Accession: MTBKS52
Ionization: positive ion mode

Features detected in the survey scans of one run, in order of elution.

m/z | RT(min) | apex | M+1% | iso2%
579.553 | 17.16 | 4.8e1 | - | -
570.595 | 17.16 | 3.3e1 | - | -
685.623 | 17.16 | 2.6e1 | - | -
868.432 | 17.16 | 2.0e1 | - | -
340.343 | 17.16 | 1.7e1 | - | -
666.691 | 17.17 | 4.8e1 | - | -
617.579 | 17.17 | 4.4e1 | - | -
182.193 | 17.17 | 3.4e1 | - | -
583.594 | 17.17 | 3.4e1 | - | -
916.477 | 17.17 | 3.4e1 | - | -
558.499 | 17.17 | 3.3e1 | - | -
907.461 | 17.17 | 3.0e1 | 83 | -
828.415 | 17.17 | 2.8e1 | - | -
401.934 | 17.17 | 2.6e1 | - | -
584.495 | 17.17 | 1.9e1 | - | -
672.634 | 17.17 | 5.7e1 | - | -
635.627 | 17.17 | 5.2e1 | - | -
538.534 | 17.17 | 5.1e1 | - | -
182.190 | 17.17 | 3.1e1 | - | -
695.635 | 17.17 | 2.9e1 | - | -
518.473 | 17.17 | 2.3e1 | - | -
742.729 | 17.17 | 2.1e1 | - | -
519.456 | 17.17 | 1.6e1 | - | -
540.537 | 17.18 | 4.8e1 | - | -
534.500 | 17.18 | 4.5e1 | - | -
496.489 | 17.18 | 3.6e1 | - | -
362.928 | 17.18 | 3.3e1 | - | -
217.106 | 17.18 | 2.6e1 | - | -
566.884 | 17.18 | 2.4e1 | - | -
666.569 | 17.18 | 1.9e1 | - | -
688.669 | 17.19 | 5.6e1 | 41 | 101
797.524 | 17.19 | 5.4e1 | - | -
718.703 | 17.19 | 5.2e1 | - | -
656.612 | 17.19 | 4.6e1 | - | -
661.620 | 17.19 | 4.3e1 | - | -
560.510 | 17.19 | 4.3e1 | - | -
696.668 | 17.19 | 4.2e1 | - | -
611.631 | 17.19 | 4.1e1 | - | -
537.511 | 17.19 | 4.0e1 | - | -
663.649 | 17.19 | 3.9e1 | - | -
720.711 | 17.19 | 3.8e1 | - | -
921.431 | 17.19 | 3.6e1 | - | -
546.494 | 17.19 | 3.6e1 | - | -
699.641 | 17.19 | 3.0e1 | - | -
541.555 | 17.19 | 2.7e1 | - | -
1002.505 | 17.19 | 2.3e1 | - | -
391.282 | 17.19 | 2.2e1 | - | -
430.913 | 17.20 | 5.5e1 | - | -
588.537 | 17.20 | 5.4e1 | - | -
531.383 | 17.20 | 3.2e1 | - | -
532.483 | 17.20 | 2.8e1 | - | -
523.493 | 17.20 | 2.6e1 | - | -
525.509 | 17.20 | 2.6e1 | - | -
631.588 | 17.21 | 5.2e1 | - | -
659.622 | 17.21 | 3.7e1 | - | -
732.718 | 17.21 | 3.3e1 | - | -
515.367 | 17.21 | 3.1e1 | - | -
599.523 | 17.21 | 3.1e1 | - | -
721.756 | 17.21 | 1.9e1 | - | -
996.532 | 17.21 | 1.7e1 | - | -
495.471 | 17.21 | 1.6e1 | - | -
420.315 | 17.22 | 5.5e1 | - | -
784.504 | 17.22 | 5.5e1 | - | -
575.408 | 17.22 | 3.8e1 | - | -
512.516 | 17.22 | 3.7e1 | - | -
730.688 | 17.22 | 3.6e1 | - | -
619.432 | 17.22 | 3.6e1 | - | -
639.662 | 17.22 | 3.1e1 | - | -
728.679 | 17.22 | 3.0e1 | - | -
535.504 | 17.22 | 2.9e1 | - | -
916.451 | 17.22 | 2.4e1 | - | -
112.087 | 17.22 | 2.1e1 | - | -
546.502 | 17.23 | 4.0e1 | - | -
229.139 | 17.23 | 3.9e1 | - | -
102.126 | 17.23 | 3.5e1 | - | -
557.462 | 17.23 | 1.6e1 | - | -
670.623 | 17.23 | 5.7e1 | - | -
796.499 | 17.23 | 5.3e1 | - | -
633.605 | 17.23 | 5.3e1 | - | -
524.510 | 17.23 | 5.2e1 | - | -
575.417 | 17.23 | 3.9e1 | - | -
368.386 | 17.23 | 3.4e1 | - | -
520.484 | 17.23 | 3.2e1 | - | -
339.350 | 17.23 | 3.0e1 | - | -
533.478 | 17.23 | 2.3e1 | - | -
484.483 | 17.23 | 2.3e1 | - | -
1007.558 | 17.23 | 2.0e1 | - | -
170.098 | 17.23 | 1.5e1 | - | -
603.555 | 17.24 | 5.5e1 | - | -
581.579 | 17.24 | 5.3e1 | - | -
464.390 | 17.24 | 2.8e1 | - | -
326.878 | 17.24 | 2.5e1 | - | -
605.573 | 17.25 | 5.9e1 | - | -
615.553 | 17.25 | 4.6e1 | - | -
522.500 | 17.25 | 4.4e1 | - | -
561.511 | 17.25 | 3.8e1 | - | -
714.682 | 17.25 | 3.6e1 | - | -
867.442 | 17.25 | 3.5e1 | - | -
746.721 | 17.25 | 3.3e1 | - | -
537.521 | 17.25 | 3.0e1 | - | -
655.594 | 17.25 | 3.0e1 | - | -
691.703 | 17.25 | 2.9e1 | - | -
717.719 | 17.25 | 2.0e1 | - | -
574.528 | 17.26 | 5.4e1 | - | -
686.658 | 17.26 | 5.3e1 | - | -
526.531 | 17.26 | 4.7e1 | 49 | -
597.614 | 17.26 | 4.1e1 | - | -
583.596 | 17.26 | 3.3e1 | - | -
958.557 | 17.26 | 3.1e1 | - | -
506.468 | 17.26 | 2.4e1 | - | -
607.434 | 17.26 | 2.4e1 | - | -
259.153 | 17.26 | 1.4e1 | - | -
748.520 | 17.26 | 1.3e1 | - | -
548.512 | 17.27 | 5.8e1 | - | -
635.632 | 17.27 | 4.5e1 | - | -
469.930 | 17.27 | 4.1e1 | - | -
742.504 | 17.27 | 3.9e1 | 55 | -
572.509 | 17.27 | 3.4e1 | - | -
695.506 | 17.27 | 3.2e1 | - | -
634.883 | 17.27 | 2.2e1 | - | -
828.399 | 17.27 | 2.0e1 | - | -
709.516 | 17.28 | 6.0e1 | - | -
628.582 | 17.28 | 5.8e1 | - | -
614.539 | 17.28 | 5.7e1 | - | -
694.491 | 17.28 | 4.7e1 | - | -
673.638 | 17.28 | 3.9e1 | - | -
534.492 | 17.28 | 3.9e1 | - | -
675.664 | 17.28 | 3.8e1 | - | -
753.707 | 17.28 | 1.4e1 | - | -
553.542 | 17.28 | 5.3e1 | - | -
605.579 | 17.28 | 5.1e1 | - | -
577.535 | 17.28 | 4.1e1 | - | -
684.634 | 17.28 | 4.0e1 | - | -
539.529 | 17.28 | 3.0e1 | - | -
566.892 | 17.28 | 2.6e1 | - | -
518.464 | 17.28 | 2.0e1 | - | -
860.640 | 17.28 | 1.4e1 | - | -
637.630 | 17.29 | 5.9e1 | - | -
355.283 | 17.29 | 5.3e1 | - | -
663.654 | 17.29 | 4.2e1 | - | -
549.509 | 17.29 | 4.2e1 | - | -
867.422 | 17.29 | 2.8e1 | - | -
559.497 | 17.29 | 2.8e1 | - | -
400.314 | 17.29 | 2.5e1 | - | -
129.989 | 17.30 | 4.5e1 | - | -
629.564 | 17.30 | 4.4e1 | - | -
531.381 | 17.30 | 4.0e1 | - | -
586.519 | 17.30 | 3.7e1 | - | -
664.461 | 17.30 | 3.5e1 | - | -
732.702 | 17.30 | 3.3e1 | 67 | -
215.126 | 17.30 | 3.2e1 | - | -
558.505 | 17.30 | 2.7e1 | - | -
687.663 | 17.30 | 2.6e1 | - | -
747.525 | 17.30 | 2.0e1 | - | -
704.689 | 17.31 | 5.8e1 | - | -
510.493 | 17.31 | 3.9e1 | - | -
639.650 | 17.31 | 3.4e1 | - | -
521.480 | 17.31 | 2.9e1 | - | -
401.942 | 17.31 | 2.8e1 | - | -
570.594 | 17.31 | 2.7e1 | - | -
498.908 | 17.31 | 2.6e1 | - | -
625.531 | 17.31 | 2.4e1 | - | -
605.907 | 17.31 | 1.9e1 | - | -
339.346 | 17.31 | 1.6e1 | - | -
673.877 | 17.31 | 1.5e1 | - | -
273.168 | 17.32 | 5.8e1 | - | -
579.565 | 17.32 | 5.1e1 | - | -
422.348 | 17.32 | 3.7e1 | - | -
537.511 | 17.32 | 3.4e1 | - | -
627.560 | 17.32 | 3.2e1 | - | -
802.803 | 17.32 | 1.6e1 | - | -
413.272 | 17.33 | 5.0e1 | - | -
575.527 | 17.33 | 4.6e1 | - | -
601.543 | 17.33 | 3.8e1 | - | -
182.190 | 17.33 | 3.2e1 | - | -
587.528 | 17.33 | 3.1e1 | - | -
573.501 | 17.33 | 2.6e1 | - | -
103.958 | 17.33 | 2.2e1 | - | -
591.556 | 17.34 | 5.9e1 | - | -
609.599 | 17.34 | 5.6e1 | - | -
643.585 | 17.34 | 4.7e1 | - | -
665.665 | 17.34 | 4.6e1 | - | -
583.590 | 17.34 | 3.5e1 | - | -
561.501 | 17.34 | 3.5e1 | - | -
532.483 | 17.34 | 3.2e1 | - | -
573.516 | 17.34 | 2.9e1 | - | -
520.490 | 17.34 | 2.7e1 | - | -
1021.626 | 17.34 | 2.5e1 | - | -
420.317 | 17.34 | 2.4e1 | - | -
530.845 | 17.34 | 1.8e1 | - | -
497.487 | 17.34 | 1.6e1 | - | -
589.541 | 17.34 | 5.0e1 | - | -
714.687 | 17.34 | 2.8e1 | - | -
541.543 | 17.34 | 2.4e1 | - | -
706.700 | 17.35 | 5.9e1 | - | -
688.657 | 17.35 | 5.6e1 | - | -
574.526 | 17.35 | 4.7e1 | - | -
577.547 | 17.35 | 4.5e1 | - | -
760.733 | 17.35 | 3.2e1 | - | -
867.441 | 17.35 | 2.2e1 | - | -
